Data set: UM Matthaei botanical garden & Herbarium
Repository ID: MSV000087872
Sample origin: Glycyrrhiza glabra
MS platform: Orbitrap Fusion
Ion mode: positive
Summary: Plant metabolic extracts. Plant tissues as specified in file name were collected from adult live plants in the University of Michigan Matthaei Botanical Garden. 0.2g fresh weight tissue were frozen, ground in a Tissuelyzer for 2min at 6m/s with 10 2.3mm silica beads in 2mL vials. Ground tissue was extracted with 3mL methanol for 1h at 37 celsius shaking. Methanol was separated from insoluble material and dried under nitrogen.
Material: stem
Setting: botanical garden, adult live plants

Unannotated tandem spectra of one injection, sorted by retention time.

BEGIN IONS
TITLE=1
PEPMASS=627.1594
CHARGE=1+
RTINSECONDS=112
174.039 495
275.026 106
289.041 132
299.025 199
313.040 441
317.034 144
325.040 183
331.051 104
333.913 137
333.950 190
383.045 321
401.056 434
415.072 999
433.082 961
END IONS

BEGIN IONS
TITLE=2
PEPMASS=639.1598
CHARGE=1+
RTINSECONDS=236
143.887 58
219.018 270
237.028 324
307.049 139
325.058 76
333.863 102
333.900 151
431.102 999
449.111 224
593.154 581
END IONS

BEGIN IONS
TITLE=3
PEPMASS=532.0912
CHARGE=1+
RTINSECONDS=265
176.918 46
224.744 49
231.042 47
271.139 65
329.010 293
333.890 168
347.022 240
371.021 112
407.020 133
421.252 72
473.053 999
END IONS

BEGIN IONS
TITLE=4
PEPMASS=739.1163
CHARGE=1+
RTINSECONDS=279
383.023 97
395.023 69
401.036 68
413.032 598
431.043 363
437.034 79
449.043 92
467.042 116
479.043 125
497.055 238
515.064 999
533.075 201
557.076 236
635.105 107
END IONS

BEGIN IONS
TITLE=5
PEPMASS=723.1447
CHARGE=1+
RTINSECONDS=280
367.146 47
373.059 125
385.058 229
397.059 318
415.070 999
427.070 255
433.081 152
445.081 343
457.081 453
469.081 55
499.089 119
517.102 570
541.103 94
559.109 193
END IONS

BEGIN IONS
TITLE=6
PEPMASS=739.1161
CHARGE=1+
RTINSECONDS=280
383.022 112
395.020 80
413.032 574
431.042 395
461.036 98
467.043 122
479.044 108
485.051 71
497.055 184
515.064 999
533.073 165
557.076 179
601.064 68
635.105 92
END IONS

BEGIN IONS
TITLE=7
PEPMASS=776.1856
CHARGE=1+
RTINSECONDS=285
153.018 104
177.055 999
254.048 415
286.074 98
321.096 112
331.028 111
333.042 66
357.240 62
438.088 121
724.759 60
END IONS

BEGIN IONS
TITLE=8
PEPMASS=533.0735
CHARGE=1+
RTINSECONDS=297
198.969 139
216.979 136
234.990 468
285.021 723
285.073 187
302.978 61
303.032 476
309.021 117
323.022 58
327.031 368
345.041 117
357.041 70
381.040 88
447.074 999
END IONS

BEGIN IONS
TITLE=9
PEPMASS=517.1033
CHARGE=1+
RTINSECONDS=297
201.007 123
203.023 70
219.018 415
237.028 394
287.058 109
305.070 111
307.050 71
311.060 207
329.070 999
347.080 208
431.102 901
449.112 112
473.110 223
517.110 212
END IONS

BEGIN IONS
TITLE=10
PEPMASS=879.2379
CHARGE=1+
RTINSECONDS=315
219.018 441
237.028 376
271.064 194
289.075 161
315.054 277
333.065 179
339.054 176
357.064 165
415.106 441
441.085 610
459.097 999
537.123 164
681.161 271
843.213 301
END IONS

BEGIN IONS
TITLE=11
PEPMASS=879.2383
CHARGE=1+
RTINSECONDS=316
219.018 501
237.028 436
271.063 154
289.074 215
315.055 309
333.064 203
339.053 212
415.107 435
441.085 543
459.096 999
655.183 176
681.166 224
843.213 300
879.241 175
END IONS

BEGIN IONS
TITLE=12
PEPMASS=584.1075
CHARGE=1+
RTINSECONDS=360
219.018 156
295.030 156
313.039 217
331.049 999
334.071 123
349.060 427
355.050 296
373.059 418
397.061 141
439.071 243
457.081 797
475.092 247
481.080 161
517.103 137
END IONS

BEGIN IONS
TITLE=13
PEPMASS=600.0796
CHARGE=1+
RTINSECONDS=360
234.991 138
329.011 974
347.021 488
371.022 999
383.021 156
395.021 378
401.032 155
407.020 191
413.031 137
425.031 160
437.032 324
455.043 222
473.054 702
559.055 130
END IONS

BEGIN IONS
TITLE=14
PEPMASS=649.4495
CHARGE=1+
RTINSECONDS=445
59.050 39
131.107 47
177.089 849
193.120 366
207.099 513
223.130 999
253.141 651
269.173 92
281.083 35
283.152 34
299.183 120
339.919 25
369.224 50
464.024 26
END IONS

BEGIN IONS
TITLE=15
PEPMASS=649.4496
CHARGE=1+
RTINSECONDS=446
59.050 39
131.107 43
177.088 902
193.120 325
207.099 520
223.130 999
251.126 25
253.141 601
269.173 83
283.152 57
297.167 25
299.183 100
339.213 24
369.224 49
END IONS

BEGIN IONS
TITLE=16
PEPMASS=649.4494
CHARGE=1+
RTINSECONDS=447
59.050 36
131.107 47
177.088 889
193.120 353
207.099 515
223.130 999
251.125 23
253.141 652
269.172 90
283.151 54
297.168 27
299.183 104
339.214 19
369.224 48
END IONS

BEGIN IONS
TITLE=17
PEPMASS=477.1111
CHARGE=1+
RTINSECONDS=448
147.044 65
352.976 21
357.006 112
370.985 32
375.016 26
383.059 18
395.058 74
409.037 38
413.069 322
427.048 278
431.079 320
436.084 999
454.096 67
477.111 79
END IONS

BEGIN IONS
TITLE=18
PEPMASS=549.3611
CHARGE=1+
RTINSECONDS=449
131.107 45
163.073 360
177.088 999
179.104 118
193.120 107
207.099 976
209.115 112
223.130 460
239.125 222
253.141 846
269.136 134
283.152 115
315.178 121
369.225 51
END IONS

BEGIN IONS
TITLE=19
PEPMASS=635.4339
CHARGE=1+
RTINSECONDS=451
59.050 48
131.107 59
163.073 225
177.089 999
179.104 331
193.120 334
207.099 415
209.115 103
223.130 773
239.125 150
251.126 47
253.141 337
285.076 148
285.166 51
END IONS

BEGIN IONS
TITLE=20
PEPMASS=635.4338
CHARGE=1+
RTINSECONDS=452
59.050 48
131.107 64
163.073 209
177.088 999
179.104 296
193.120 360
207.099 464
209.114 66
223.130 913
239.125 180
253.141 379
255.157 61
285.075 88
285.167 57
END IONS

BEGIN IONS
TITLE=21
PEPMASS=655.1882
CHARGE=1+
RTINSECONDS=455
493.101 22
495.153 43
521.131 24
522.135 154
523.141 17
538.170 16
554.166 29
580.137 12
595.168 999
596.173 20
623.157 24
626.150 73
627.194 37
655.187 557
END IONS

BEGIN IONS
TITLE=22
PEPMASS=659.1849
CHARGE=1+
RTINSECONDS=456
497.098 16
499.148 41
512.120 15
525.129 26
526.131 159
558.162 24
598.166 16
599.165 999
600.166 20
627.154 25
630.148 105
631.192 35
644.158 16
659.183 529
END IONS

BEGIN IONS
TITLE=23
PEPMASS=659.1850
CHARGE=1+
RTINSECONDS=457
497.097 16
499.149 50
525.130 24
526.132 135
527.144 19
542.168 13
558.162 22
598.168 13
599.165 999
600.170 21
627.154 18
630.147 86
631.190 38
659.184 495
END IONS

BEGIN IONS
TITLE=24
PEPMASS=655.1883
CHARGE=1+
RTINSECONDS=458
493.100 16
495.151 51
521.132 28
522.135 168
523.144 19
538.169 15
554.167 25
580.143 14
595.168 999
596.169 21
623.159 20
626.150 87
627.196 38
655.187 548
END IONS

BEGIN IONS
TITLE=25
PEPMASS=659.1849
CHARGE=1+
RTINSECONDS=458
497.096 21
499.148 45
525.127 27
526.132 138
527.143 17
542.167 13
558.164 27
598.167 15
599.165 999
600.167 16
627.149 17
630.147 89
631.188 27
659.183 507
END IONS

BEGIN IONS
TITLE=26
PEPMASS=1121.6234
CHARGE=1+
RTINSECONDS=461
509.149 15
519.293 25
527.155 6
797.517 137
843.398 172
959.575 7
1121.623 999
END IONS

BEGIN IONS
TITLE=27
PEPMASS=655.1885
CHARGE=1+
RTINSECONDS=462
493.102 19
495.154 56
521.134 26
522.135 180
523.145 15
538.170 19
554.167 28
580.143 14
595.168 999
596.173 27
623.160 28
626.150 84
627.194 34
655.187 612
END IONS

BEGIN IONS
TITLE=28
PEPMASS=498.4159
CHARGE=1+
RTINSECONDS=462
137.008 26
153.003 168
155.019 166
171.014 999
194.030 47
221.102 69
223.118 148
239.113 340
246.135 20
262.129 18
391.306 220
407.300 31
457.388 21
475.400 301
END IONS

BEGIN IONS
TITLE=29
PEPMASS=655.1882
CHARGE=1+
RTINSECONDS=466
105.070 28
171.014 22
315.123 46
495.151 41
521.130 41
522.135 257
554.165 30
569.221 18
580.141 28
595.169 999
623.156 34
626.151 102
627.195 40
655.186 722
END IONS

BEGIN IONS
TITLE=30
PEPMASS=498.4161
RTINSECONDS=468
137.008 29
153.003 190
155.019 166
171.014 999
194.030 44
221.102 91
223.118 203
239.113 487
262.129 27
391.306 331
407.300 46
414.321 22
457.389 43
475.400 744
END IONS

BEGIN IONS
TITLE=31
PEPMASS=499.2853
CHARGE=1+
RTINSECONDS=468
153.004 115
154.003 32
155.020 86
171.014 439
172.014 164
223.118 46
224.118 32
239.112 126
240.114 94
381.185 33
392.308 79
467.259 29
476.403 166
499.285 999
END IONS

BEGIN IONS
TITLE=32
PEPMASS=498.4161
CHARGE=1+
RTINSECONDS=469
137.008 28
153.003 173
155.019 177
171.014 999
178.035 16
194.030 41
221.102 63
223.118 149
239.113 344
262.128 18
391.306 206
407.301 25
457.388 21
475.400 325
END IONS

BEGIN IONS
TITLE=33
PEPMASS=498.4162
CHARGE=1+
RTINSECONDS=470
137.009 29
153.003 174
155.019 184
171.014 999
194.030 48
221.102 64
223.118 143
239.113 333
246.134 14
262.130 17
391.306 196
407.302 23
457.389 21
475.400 298
END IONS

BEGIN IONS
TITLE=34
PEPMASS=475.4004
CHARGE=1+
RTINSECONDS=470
153.003 52
155.019 43
171.014 295
177.088 999
193.120 43
207.099 769
223.116 37
223.131 47
239.113 148
253.141 484
283.151 120
329.193 56
391.306 70
475.400 178
END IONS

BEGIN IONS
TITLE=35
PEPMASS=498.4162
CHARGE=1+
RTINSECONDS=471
137.008 25
153.004 161
155.019 182
171.014 999
194.030 46
221.102 62
223.118 154
239.113 365
262.128 20
391.306 200
407.301 27
457.222 24
457.388 26
475.400 316
END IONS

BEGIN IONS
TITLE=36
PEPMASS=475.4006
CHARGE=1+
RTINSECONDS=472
135.080 26
153.004 188
155.020 166
171.014 999
177.088 134
194.030 44
207.099 83
221.103 41
223.117 191
239.113 401
253.140 82
391.306 270
457.390 37
475.401 542
END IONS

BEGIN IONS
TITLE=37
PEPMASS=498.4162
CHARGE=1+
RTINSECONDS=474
137.008 28
153.003 190
155.019 186
171.014 999
194.030 42
221.102 68
223.118 150
239.113 356
246.134 17
262.129 23
391.306 198
407.301 27
457.390 26
475.400 323
END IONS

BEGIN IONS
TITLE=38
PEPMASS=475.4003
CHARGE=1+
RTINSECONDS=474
153.003 181
155.019 159
171.014 999
177.088 135
193.120 41
194.030 63
209.115 90
221.103 61
223.116 134
239.111 379
253.141 27
285.167 44
391.306 256
475.401 543
END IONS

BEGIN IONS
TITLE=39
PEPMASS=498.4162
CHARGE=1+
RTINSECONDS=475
137.008 27
153.003 180
155.019 190
171.014 999
194.030 46
221.102 67
223.118 141
239.113 366
246.134 18
262.129 25
391.306 193
407.301 27
457.390 26
475.400 325
END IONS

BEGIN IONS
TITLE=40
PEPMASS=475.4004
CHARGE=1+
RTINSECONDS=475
153.004 191
155.019 145
171.014 999
177.089 430
207.099 382
209.115 80
223.116 180
239.112 363
251.125 92
253.140 135
281.136 103
283.152 77
391.306 254
475.401 578
END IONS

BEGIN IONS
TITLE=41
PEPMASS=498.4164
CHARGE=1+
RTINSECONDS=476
137.008 26
153.003 173
155.019 181
171.014 999
194.030 55
221.103 63
223.118 155
239.113 377
246.134 18
262.129 24
391.306 207
407.301 26
457.390 24
475.400 337
END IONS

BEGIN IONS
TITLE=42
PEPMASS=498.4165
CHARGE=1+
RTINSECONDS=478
137.009 29
153.004 169
155.019 181
171.014 999
178.035 17
194.030 48
221.102 63
223.118 142
239.113 360
246.134 18
391.306 194
407.301 26
457.389 23
475.400 319
END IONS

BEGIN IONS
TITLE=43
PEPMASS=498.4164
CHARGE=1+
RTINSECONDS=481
137.008 29
153.003 173
155.019 170
171.014 999
194.030 52
221.102 59
223.118 134
239.113 353
262.129 25
391.306 194
407.302 28
457.222 26
457.388 20
475.400 326
END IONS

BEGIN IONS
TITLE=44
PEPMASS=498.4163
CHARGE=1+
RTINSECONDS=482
137.008 32
153.003 175
155.019 185
171.014 999
194.030 47
221.102 73
223.118 154
239.113 365
246.134 18
262.129 21
391.306 201
407.301 26
457.389 23
475.400 342
END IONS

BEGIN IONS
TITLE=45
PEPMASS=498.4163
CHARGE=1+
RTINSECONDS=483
137.009 24
153.004 165
155.019 175
171.014 999
194.030 48
221.103 67
223.118 158
239.113 362
246.134 17
262.129 19
391.306 217
407.301 28
457.389 23
475.400 337
END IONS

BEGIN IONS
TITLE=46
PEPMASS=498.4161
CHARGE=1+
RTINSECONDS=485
137.009 25
153.003 173
155.019 172
171.014 999
194.030 55
221.102 65
223.118 135
239.113 341
246.134 16
262.129 21
391.306 194
407.302 26
457.388 23
475.400 320
END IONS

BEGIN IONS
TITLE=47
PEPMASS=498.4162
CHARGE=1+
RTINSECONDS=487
137.009 28
153.003 185
155.019 178
171.014 999
194.030 48
221.102 70
223.118 147
239.113 365
246.134 19
262.129 21
391.306 208
407.301 30
457.389 26
475.400 334
END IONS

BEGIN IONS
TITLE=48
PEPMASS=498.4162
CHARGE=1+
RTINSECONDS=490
137.008 30
153.003 182
155.019 192
171.014 999
194.030 53
221.102 76
223.118 154
239.113 380
246.134 19
262.129 20
391.306 213
407.301 29
457.389 22
475.400 346
END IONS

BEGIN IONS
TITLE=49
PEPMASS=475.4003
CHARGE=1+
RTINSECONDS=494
153.004 169
155.019 143
171.014 999
194.030 37
194.116 97
221.103 93
223.117 146
239.112 377
383.295 29
389.288 31
391.306 255
434.299 33
457.391 32
475.401 608
END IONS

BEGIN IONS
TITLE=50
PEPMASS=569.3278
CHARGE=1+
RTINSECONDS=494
423.233 999
509.306 158
541.332 20
569.327 810
END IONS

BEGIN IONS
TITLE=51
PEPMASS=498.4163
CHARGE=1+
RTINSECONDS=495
137.008 27
153.003 169
155.019 189
171.014 999
194.030 56
221.102 69
223.118 158
239.113 370
262.129 21
389.289 19
391.306 215
407.302 24
457.389 30
475.400 341
END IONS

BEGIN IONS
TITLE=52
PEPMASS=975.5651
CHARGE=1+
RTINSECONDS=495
347.095 6
405.137 10
519.293 19
535.288 11
681.346 116
697.341 115
747.605 8
813.513 32
975.565 999
END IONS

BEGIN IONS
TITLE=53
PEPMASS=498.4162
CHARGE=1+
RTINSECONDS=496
137.009 30
153.003 172
155.019 177
171.014 999
194.030 51
221.103 67
223.118 146
239.113 339
246.134 16
262.129 21
391.306 198
407.301 27
457.390 23
475.400 306
END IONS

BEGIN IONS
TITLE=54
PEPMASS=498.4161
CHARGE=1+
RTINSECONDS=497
137.008 25
153.003 165
155.019 175
171.014 999
194.030 47
221.102 67
223.118 137
239.113 344
246.134 20
262.129 21
391.306 211
407.300 25
457.389 25
475.400 309
END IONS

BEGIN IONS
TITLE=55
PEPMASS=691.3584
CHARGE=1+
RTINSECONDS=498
177.088 52
184.074 24
193.120 48
223.130 27
233.092 23
241.198 19
285.075 22
481.257 195
481.328 26
519.296 25
561.223 21
617.290 28
635.295 53
691.360 999
END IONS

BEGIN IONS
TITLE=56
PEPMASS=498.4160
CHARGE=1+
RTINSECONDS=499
137.009 29
153.003 195
155.019 187
171.014 999
178.035 15
194.030 54
221.102 70
223.118 148
239.113 364
262.129 23
391.306 198
407.302 27
457.390 23
475.400 312
END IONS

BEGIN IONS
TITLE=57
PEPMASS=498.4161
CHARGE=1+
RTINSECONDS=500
137.009 31
153.003 170
155.019 185
171.014 999
194.030 44
221.102 71
223.118 148
239.113 354
246.134 17
262.129 20
391.306 212
407.301 29
457.388 26
475.400 323
END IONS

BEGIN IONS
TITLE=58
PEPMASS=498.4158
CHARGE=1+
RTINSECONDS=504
137.009 30
153.003 177
155.019 189
171.014 999
194.030 55
221.103 65
223.118 149
239.113 352
246.135 15
262.129 20
391.306 196
407.301 26
457.388 27
475.400 324
END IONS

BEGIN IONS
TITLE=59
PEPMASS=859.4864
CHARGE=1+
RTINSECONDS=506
158.997 84
275.044 214
293.054 355
317.179 999
331.195 72
335.189 226
358.206 64
359.189 496
377.200 79
389.200 128
391.215 80
535.258 161
553.269 700
813.483 114
END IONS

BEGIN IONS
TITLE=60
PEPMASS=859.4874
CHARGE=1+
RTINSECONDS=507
158.997 86
275.044 213
293.054 403
311.065 73
317.179 999
331.194 82
335.189 237
359.189 503
377.200 90
389.200 137
391.215 68
535.258 177
553.269 751
813.482 143
END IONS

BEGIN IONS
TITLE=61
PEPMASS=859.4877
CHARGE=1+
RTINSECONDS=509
158.997 75
275.044 201
293.054 392
311.064 76
317.179 999
331.195 87
335.189 261
359.189 471
377.199 69
389.201 150
391.215 110
535.260 251
553.268 860
813.481 115
END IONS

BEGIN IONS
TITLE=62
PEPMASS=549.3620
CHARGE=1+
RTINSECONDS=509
163.073 332
177.089 919
179.104 108
193.120 107
207.099 999
209.115 72
223.130 475
239.125 250
253.141 815
269.136 163
283.151 97
315.177 116
355.207 45
369.224 47
END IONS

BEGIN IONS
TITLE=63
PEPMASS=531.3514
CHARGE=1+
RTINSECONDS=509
59.050 49
131.107 57
177.088 999
193.120 206
207.099 416
207.854 12
223.130 450
251.125 16
253.141 367
269.172 24
283.151 13
299.184 29
334.021 35
334.058 16
END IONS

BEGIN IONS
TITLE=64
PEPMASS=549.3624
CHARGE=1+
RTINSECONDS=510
163.073 400
177.089 996
179.104 79
193.119 131
207.099 999
209.114 140
223.130 452
239.126 211
253.141 962
269.136 143
283.151 135
315.177 147
334.014 92
334.052 73
END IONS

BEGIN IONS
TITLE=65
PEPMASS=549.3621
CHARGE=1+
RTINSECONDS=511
163.073 327
177.088 999
179.104 122
193.120 111
207.099 943
209.115 87
223.130 522
239.125 187
253.141 927
269.136 177
283.152 126
315.178 142
333.995 90
334.035 144
END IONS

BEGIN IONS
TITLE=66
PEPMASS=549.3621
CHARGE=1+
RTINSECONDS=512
163.073 371
177.088 928
179.104 108
193.119 91
207.099 999
209.114 92
223.130 524
239.125 183
253.141 793
269.136 184
283.150 129
315.178 144
333.987 140
369.223 82
END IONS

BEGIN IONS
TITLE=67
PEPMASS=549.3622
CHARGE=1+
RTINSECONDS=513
163.073 326
177.088 999
179.104 105
193.120 91
207.099 903
209.115 89
223.131 408
239.124 200
253.141 717
269.136 138
283.150 103
315.178 89
334.001 128
334.043 101
END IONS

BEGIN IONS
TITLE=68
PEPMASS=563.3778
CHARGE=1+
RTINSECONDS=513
59.050 35
131.107 44
177.088 959
193.120 109
207.099 999
223.130 503
251.125 23
253.141 765
283.151 254
299.183 44
329.194 232
333.993 24
334.032 32
369.225 50
END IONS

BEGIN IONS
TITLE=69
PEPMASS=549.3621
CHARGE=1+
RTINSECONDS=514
131.107 61
163.073 345
177.088 878
179.104 96
193.119 120
207.099 999
209.115 82
223.130 403
239.126 252
253.141 809
269.135 123
283.153 73
315.177 101
334.015 186
END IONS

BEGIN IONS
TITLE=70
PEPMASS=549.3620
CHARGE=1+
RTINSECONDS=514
163.072 360
177.089 999
179.104 114
193.119 125
207.099 978
209.115 163
223.130 555
239.125 225
253.141 837
269.136 157
283.152 160
315.178 132
333.939 109
333.979 171
END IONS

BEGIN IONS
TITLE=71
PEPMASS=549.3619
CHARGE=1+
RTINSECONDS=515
163.073 462
177.088 999
179.104 83
207.099 968
209.115 84
223.130 475
239.126 245
253.141 901
269.136 202
283.152 112
315.177 153
333.988 120
334.030 199
369.226 74
END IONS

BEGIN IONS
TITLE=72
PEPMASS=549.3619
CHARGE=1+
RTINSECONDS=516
82.921 89
163.072 398
177.088 953
193.119 89
207.099 999
223.130 554
239.125 238
253.141 942
269.137 148
275.740 77
283.151 138
315.178 114
334.013 273
345.741 72
END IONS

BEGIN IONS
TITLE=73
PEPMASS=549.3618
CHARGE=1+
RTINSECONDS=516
163.073 342
177.089 819
193.120 111
207.099 999
209.115 104
223.130 520
239.126 226
253.140 734
269.137 139
283.153 106
315.179 100
333.987 134
334.027 141
421.406 78
END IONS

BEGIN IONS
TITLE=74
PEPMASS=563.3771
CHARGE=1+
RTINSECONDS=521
59.050 41
177.088 999
193.120 103
207.099 951
223.130 562
251.124 36
253.141 812
283.151 291
299.182 47
329.192 182
334.030 144
369.223 41
456.681 39
550.799 40
END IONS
